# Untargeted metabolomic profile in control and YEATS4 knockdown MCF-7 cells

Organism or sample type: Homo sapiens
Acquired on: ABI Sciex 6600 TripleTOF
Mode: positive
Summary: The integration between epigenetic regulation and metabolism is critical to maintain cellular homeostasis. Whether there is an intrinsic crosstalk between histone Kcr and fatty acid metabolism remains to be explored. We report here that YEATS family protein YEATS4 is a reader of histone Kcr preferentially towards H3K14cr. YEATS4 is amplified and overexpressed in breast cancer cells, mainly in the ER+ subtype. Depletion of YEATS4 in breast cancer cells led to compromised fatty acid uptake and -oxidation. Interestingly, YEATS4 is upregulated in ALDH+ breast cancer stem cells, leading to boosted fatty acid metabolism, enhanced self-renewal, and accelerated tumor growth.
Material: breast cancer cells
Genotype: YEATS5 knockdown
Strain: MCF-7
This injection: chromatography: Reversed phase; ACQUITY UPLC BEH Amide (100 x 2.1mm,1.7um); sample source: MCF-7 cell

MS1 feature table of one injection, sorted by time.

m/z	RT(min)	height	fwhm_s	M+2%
912.688	1.10	1.3e3	9	-
120.069	1.11	4.3e3	9	-
206.146	1.11	2.6e3	14	-
273.451	1.11	2.4e3	7	-
256.272	1.11	2.2e3	8	-
391.303	1.11	1.3e3	7	-
144.085	1.12	1.6e3	33	-
147.085	1.12	1.6e3	20	-
258.170	1.13	3.4e3	9	-
227.184	1.13	1.9e3	21	-
102.058	1.13	1.5e3	8	-
70.067	1.18	1.2e4	7	-
261.139	1.18	1.7e3	6	-
391.298	1.18	1.5e3	28	-
244.271	1.19	4.0e3	7	-
246.251	1.20	5.6e3	6	-
244.273	1.20	2.9e3	6	-
538.186	1.20	2.2e3	21	-
355.076	1.22	5.5e3	12	-
327.214	1.22	3.0e3	22	-
132.048	1.22	2.1e3	46	-
135.059	1.23	1.7e3	11	-
242.293	1.24	2.0e3	6	-
251.194	1.24	1.4e3	25	-
823.643	1.29	1.3e3	8	-
577.542	1.31	2.1e3	9	-
575.527	1.32	2.2e3	12	-
214.260	1.33	3.8e3	5	-
218.219	1.34	5.4e3	8	-
163.128	1.36	2.5e3	13	-
831.607	1.38	3.6e3	17	-
818.603	1.38	2.9e3	25	-
262.247	1.38	2.5e3	7	-
823.638	1.39	1.8e3	25	-
860.653	1.40	6.5e3	31	-
296.146	1.40	2.7e3	14	-
848.653	1.40	1.8e3	23	-
309.149	1.40	1.4e3	23	-
211.115	1.42	2.5e3	10	-
314.103	1.42	1.7e3	11	-
820.619	1.43	3.7e3	32	-
838.661	1.44	3.4e3	29	-
344.241	1.45	5.2e3	22	-
538.186	1.45	2.1e3	19	-
147.081	1.46	3.1e3	6	-
821.623	1.46	2.4e3	27	-
72.083	1.46	1.4e3	13	-
822.635	1.47	3.2e3	32	-
790.572	1.48	1.2e4	21	-
245.275	1.48	2.8e3	18	-
839.666	1.48	1.3e3	19	-
794.603	1.49	1.0e4	19	-
796.617	1.49	5.9e3	24	-
557.310	1.50	2.2e3	19	-
649.545	1.50	1.6e3	14	-
102.058	1.50	1.4e3	8	-
625.544	1.51	3.3e3	14	-
272.304	1.52	3.5e3	8	-
385.289	1.52	3.3e3	23	-
813.654	1.52	2.5e3	19	-
803.574	1.52	1.6e3	14	-
135.059	1.53	6.6e3	10	-
677.522	1.53	3.9e3	23	-
824.646	1.53	1.4e3	28	-
792.588	1.54	1.1e4	20	-
765.559	1.54	9.0e3	19	-
107.063	1.54	7.6e3	8	-
763.543	1.55	3.3e3	14	-
814.665	1.55	2.7e3	21	-
237.204	1.55	1.5e3	17	-
798.635	1.57	2.9e3	14	-
388.269	1.58	6.7e3	21	-
663.480	1.58	1.4e3	14	-
802.570	1.59	2.9e3	19	-
799.637	1.59	1.3e3	19	-
812.648	1.60	6.1e3	24	-
623.528	1.61	2.3e3	19	-
282.289	1.62	3.2e3	8	-
300.301	1.62	2.8e3	7	-
597.512	1.62	1.8e3	19	-
339.302	1.63	6.4e3	42	-
800.650	1.63	2.3e3	16	-
284.342	1.63	1.3e3	24	-
740.552	1.64	1.1e4	25	-
74.062	1.64	1.1e4	5	-
770.601	1.64	1.1e4	17	-
144.070	1.64	1.1e4	8	-
161.097	1.64	5.1e3	8	-
84.046	1.64	4.0e3	9	-
737.525	1.64	3.9e3	16	-
776.556	1.64	2.6e3	16	-
753.557	1.67	1.3e4	18	-
736.523	1.67	8.0e3	15	-
771.605	1.67	5.4e3	17	-
122.063	1.67	2.9e3	31	-
61.041	1.67	2.5e3	4	-
432.297	1.68	5.3e3	21	-
757.274	1.68	1.4e3	12	-
246.162	1.69	7.2e3	7	-
69.046	1.69	1.4e3	32	-
202.188	1.70	4.4e3	9	-
796.560	1.70	2.6e3	10	-
245.278	1.70	2.1e3	3	-
756.269	1.72	2.5e3	13	-
712.520	1.73	3.1e3	17	-
728.322	1.74	3.9e3	9	-
280.173	1.74	2.1e3	86	-
829.606	1.74	1.6e3	18	-
742.569	1.75	9.8e3	15	-
340.305	1.75	1.8e3	15	-
803.587	1.75	1.8e3	11	-
576.527	1.75	1.6e3	6	-
758.259	1.75	1.5e3	11	-
750.540	1.76	2.1e3	14	-
801.574	1.76	1.9e3	8	-
684.227	1.76	1.8e3	11	-
476.326	1.78	5.4e3	9	13
184.080	1.78	3.9e3	13	-
714.537	1.79	7.2e3	14	-
730.331	1.79	3.8e3	11	-
285.109	1.79	2.0e3	50	-
729.311	1.79	1.8e3	5	-
728.329	1.80	3.8e3	9	-
575.527	1.80	3.7e3	13	-
326.391	1.80	1.9e3	6	-
313.284	1.80	1.7e3	5	-
811.641	1.80	1.7e3	6	-
770.544	1.81	4.4e3	5	-
547.495	1.81	2.6e3	10	-
253.118	1.81	2.2e3	8	-
722.590	1.82	5.6e3	11	-
169.139	1.82	2.7e3	52	-
564.383	1.82	2.3e3	8	-
206.096	1.82	2.2e3	10	-
737.537	1.82	1.9e3	9	-
716.359	1.82	1.6e3	8	-
267.155	1.83	3.1e3	17	-
710.507	1.83	2.5e3	16	-
539.185	1.83	1.8e3	11	-
799.597	1.83	1.6e3	22	-
118.089	1.83	1.3e3	2	-
538.186	1.84	2.3e3	49	-
824.617	1.84	2.0e3	14	-
800.614	1.84	1.5e3	19	-
549.509	1.84	1.5e3	10	-
576.532	1.84	1.4e3	7	-
125.074	1.84	1.4e3	38	-
511.323	1.85	3.5e3	4	-
724.521	1.85	3.3e3	8	-
368.437	1.85	2.6e3	5	-
520.353	1.86	3.8e3	18	-
796.577	1.86	2.4e3	15	-
252.118	1.86	1.6e3	8	-
818.620	1.86	1.5e3	8	-
332.342	1.87	3.2e3	4	-
116.073	1.87	1.8e3	10	-
311.272	1.88	3.1e3	8	-
224.082	1.88	1.4e3	11	-
698.505	1.89	3.1e3	8	-
674.502	1.89	3.0e3	10	-
83.062	1.89	2.3e3	24	-
378.201	1.89	1.5e3	9	-
86.062	1.89	1.4e3	11	-
298.358	1.90	7.5e3	3	-
244.274	1.90	4.7e3	3	-
312.376	1.90	4.5e3	3	-
147.085	1.90	1.9e3	43	-
791.601	1.90	1.8e3	6	-
700.518	1.92	1.4e4	8	-
81.047	1.92	4.4e3	26	-
664.518	1.93	6.2e3	10	12
662.504	1.93	4.7e3	9	-
311.269	1.93	3.2e3	11	-
84.046	1.93	2.6e3	18	-
539.298	1.93	1.4e3	13	-
284.342	1.94	7.8e3	4	-
244.272	1.95	6.3e3	4	-
650.502	1.96	1.2e4	6	9
107.052	1.96	3.1e3	21	-
564.379	1.96	2.6e3	9	-
648.486	1.96	2.3e3	7	-
256.309	1.97	8.1e3	3	-
108.058	1.97	5.6e3	23	-
340.272	1.97	2.6e3	12	-
765.573	1.97	1.8e3	5	-
316.296	1.97	1.3e3	12	-
167.087	1.98	5.9e3	19	-
564.384	1.98	2.3e3	5	-
798.598	1.98	2.2e3	16	-
336.188	1.99	3.7e3	3	-
802.630	1.99	2.2e3	15	-
272.305	1.99	1.5e3	9	-
130.069	2.00	1.3e4	41	-
208.177	2.00	7.6e3	12	-
132.048	2.00	2.5e3	19	-
475.301	2.00	2.1e3	10	-
878.606	2.00	1.9e3	3	-
247.103	2.00	1.6e3	18	-
204.113	2.00	1.3e3	13	-
266.183	2.01	5.4e3	3	-
908.655	2.01	4.3e3	3	-
359.251	2.01	2.8e3	9	-
912.686	2.01	2.8e3	3	-
493.313	2.01	2.7e3	10	-
910.671	2.01	2.7e3	3	-
180.181	2.01	1.6e3	11	-
880.623	2.01	1.4e3	4	-
221.101	2.01	1.4e3	20	-
884.655	2.03	1.4e4	3	-
854.606	2.03	6.2e3	5	-
885.653	2.04	5.7e3	6	-
774.599	2.04	5.2e3	14	-
856.621	2.04	5.0e3	7	-
882.638	2.04	4.1e3	3	-
137.050	2.04	2.8e3	7	-
302.317	2.04	1.6e3	9	-
852.590	2.04	1.5e3	5	-
776.613	2.05	9.2e3	11	-
858.635	2.05	3.2e3	5	-
160.048	2.05	1.6e3	13	-
736.584	2.05	1.5e3	4	-
171.155	2.06	7.3e3	7	-
890.702	2.06	2.6e3	3	29
888.685	2.06	2.3e3	5	-
608.411	2.06	1.5e3	17	-
860.654	2.07	1.1e4	4	-
831.604	2.07	7.2e3	7	-
820.618	2.07	5.3e3	4	-
818.603	2.07	4.4e3	3	-
822.637	2.07	4.0e3	5	-
848.653	2.07	2.4e3	4	-
846.576	2.07	2.0e3	3	-
228.277	2.07	1.4e3	5	-
796.619	2.08	7.7e3	4	-
828.588	2.08	7.7e3	3	-
826.573	2.08	3.2e3	3	-
842.605	2.08	2.3e3	4	-
844.560	2.08	1.6e3	3	-
314.354	2.08	1.4e3	3	-
850.671	2.08	1.3e3	5	-
342.312	2.08	1.3e3	7	-
794.604	2.09	1.3e4	4	-
748.582	2.09	1.0e4	16	-
802.570	2.09	8.8e3	3	-
750.593	2.09	5.0e3	13	-
452.240	2.09	2.2e3	9	-
792.588	2.10	1.2e4	5	-
814.667	2.10	4.7e3	4	-
676.484	2.10	3.4e3	4	-
800.652	2.10	3.0e3	5	-
318.313	2.11	1.0e4	6	-
798.634	2.11	4.1e3	3	-
198.192	2.11	2.0e3	11	-
245.203	2.11	1.9e3	6	-
120.084	2.11	1.3e3	19	-
824.592	2.13	2.0e3	3	-
796.561	2.14	7.0e3	3	-
650.466	2.14	4.3e3	7	-
625.543	2.14	2.5e3	5	25
282.130	2.14	2.5e3	5	-
325.334	2.14	1.9e3	3	-
623.529	2.14	1.9e3	3	-
398.779	2.14	1.7e3	5	-
758.256	2.14	1.6e3	10	-
320.308	2.15	3.0e3	4	-
756.271	2.15	2.8e3	3	-
298.359	2.15	2.8e3	11	-
160.080	2.15	2.2e3	6	-
778.082	2.15	2.2e3	2	-
177.108	2.15	2.0e3	5	-
757.262	2.15	1.9e3	3	-
599.528	2.15	1.4e3	4	-
736.523	2.16	9.7e3	4	-
212.125	2.16	5.3e3	4	-
728.318	2.16	2.7e3	3	-
765.069	2.16	1.4e3	4	-
598.515	2.16	1.4e3	4	-
764.059	2.16	1.3e3	4	-
200.244	2.16	1.3e3	7	-
770.540	2.17	8.4e3	3	-
730.334	2.17	3.8e3	5	-
752.060	2.17	2.4e3	3	-
751.052	2.17	2.1e3	3	-
312.373	2.17	1.9e3	7	-
213.130	2.17	1.6e3	3	-
385.770	2.18	2.2e3	3	-
184.080	2.18	2.0e3	9	-
316.296	2.18	1.4e3	6	-
575.529	2.19	3.0e3	4	-
648.450	2.19	2.8e3	9	-
301.150	2.19	1.5e3	5	-
742.510	2.20	1.4e4	2	-
211.126	2.20	9.8e3	6	-
132.084	2.20	5.2e3	7	-
722.564	2.20	4.7e3	3	-
724.524	2.20	4.3e3	3	-
712.518	2.20	4.3e3	6	-
256.310	2.20	3.3e3	9	-
818.623	2.20	2.1e3	3	-
206.097	2.20	2.0e3	55	-
685.232	2.20	1.6e3	42	-
329.229	2.20	1.5e3	7	-
371.751	2.20	1.5e3	5	-
263.094	2.21	1.3e4	9	-
714.536	2.21	1.2e4	3	-
510.472	2.21	3.8e3	5	-
622.431	2.21	1.9e3	7	-
798.593	2.21	1.8e3	8	-
180.095	2.21	1.6e3	5	-
265.015	2.21	1.4e3	5	-
246.252	2.21	1.4e3	3	-
813.536	2.21	1.4e3	5	-
385.288	2.22	4.0e3	4	-
557.309	2.22	3.5e3	4	-
82.054	2.22	2.2e3	19	-
664.517	2.23	4.4e3	5	-
790.593	2.23	3.7e3	3	44
310.213	2.23	3.6e3	17	-
158.065	2.23	3.4e3	17	-
698.502	2.23	3.4e3	4	-
710.504	2.23	3.2e3	5	-
118.069	2.23	2.6e3	5	-
547.494	2.23	2.6e3	4	-
173.076	2.23	2.5e3	17	-
674.503	2.23	2.2e3	4	-
309.139	2.23	2.2e3	7	-
579.294	2.23	2.0e3	4	-
530.442	2.23	1.9e3	7	-
167.087	2.24	5.8e3	20	-
328.224	2.24	4.5e3	10	-
186.228	2.24	4.1e3	5	-
235.128	2.24	4.0e3	5	-
137.069	2.24	4.0e3	3	-
650.503	2.25	1.0e4	3	-
175.092	2.25	6.9e3	36	-
662.502	2.25	5.7e3	3	-
274.285	2.25	4.8e3	4	-
273.101	2.25	1.8e3	6	-
204.093	2.25	1.7e3	5	-
131.072	2.25	1.7e3	17	-
247.103	2.25	1.6e3	17	-
166.092	2.25	1.3e3	12	-
111.059	2.26	1.3e4	46	-
244.273	2.26	6.6e3	3	-
157.081	2.26	3.6e3	20	-
482.439	2.26	2.4e3	6	-
504.424	2.26	2.2e3	7	-
250.997	2.26	1.7e3	14	-
221.100	2.26	1.6e3	18	-
266.099	2.28	7.3e3	15	-
502.410	2.28	6.7e3	5	-
127.053	2.28	2.2e3	6	-
549.279	2.28	1.7e3	4	-
475.299	2.28	1.5e3	4	-
533.306	2.29	7.4e3	4	9
511.324	2.29	5.9e3	4	-
493.312	2.29	2.8e3	4	-
318.313	2.30	1.3e4	4	-
776.615	2.30	5.6e3	4	17
208.053	2.30	4.8e3	6	-
774.597	2.30	3.3e3	4	-
550.373	2.30	2.0e3	7	-
137.050	2.31	9.1e3	5	-
305.098	2.31	3.1e3	5	-
472.362	2.31	2.6e3	6	-
132.048	2.31	2.5e3	8	-
337.287	2.31	1.8e3	4	-
321.072	2.31	1.4e3	5	-
283.114	2.31	1.3e3	6	-
454.407	2.33	7.6e3	5	-
313.285	2.33	3.8e3	3	-
265.012	2.33	1.5e3	21	-
257.268	2.33	1.4e3	4	-
507.290	2.33	1.4e3	3	-
748.584	2.34	7.2e3	5	-
676.484	2.34	3.2e3	5	-
750.595	2.34	2.8e3	5	-
524.356	2.34	2.4e3	5	-
450.374	2.34	1.9e3	9	-
210.193	2.34	1.5e3	6	-
281.110	2.34	1.4e3	14	-
353.201	2.35	1.2e4	6	5
311.270	2.35	6.0e3	3	-
448.362	2.35	4.9e3	6	-
186.227	2.35	2.8e3	3	-
505.276	2.35	2.4e3	3	-
369.174	2.35	2.3e3	5	16
237.205	2.35	2.2e3	30	-
113.049	2.35	1.8e3	17	-
440.391	2.35	1.7e3	5	-
483.292	2.35	1.6e3	3	-
210.191	2.35	1.4e3	6	-
217.115	2.37	3.5e3	39	-
359.250	2.37	2.8e3	4	-
557.311	2.37	2.4e3	3	-
539.301	2.37	2.0e3	3	-
464.405	2.37	1.9e3	17	-
579.292	2.37	1.7e3	3	-
218.100	2.38	7.8e3	19	-
650.466	2.38	5.6e3	4	-
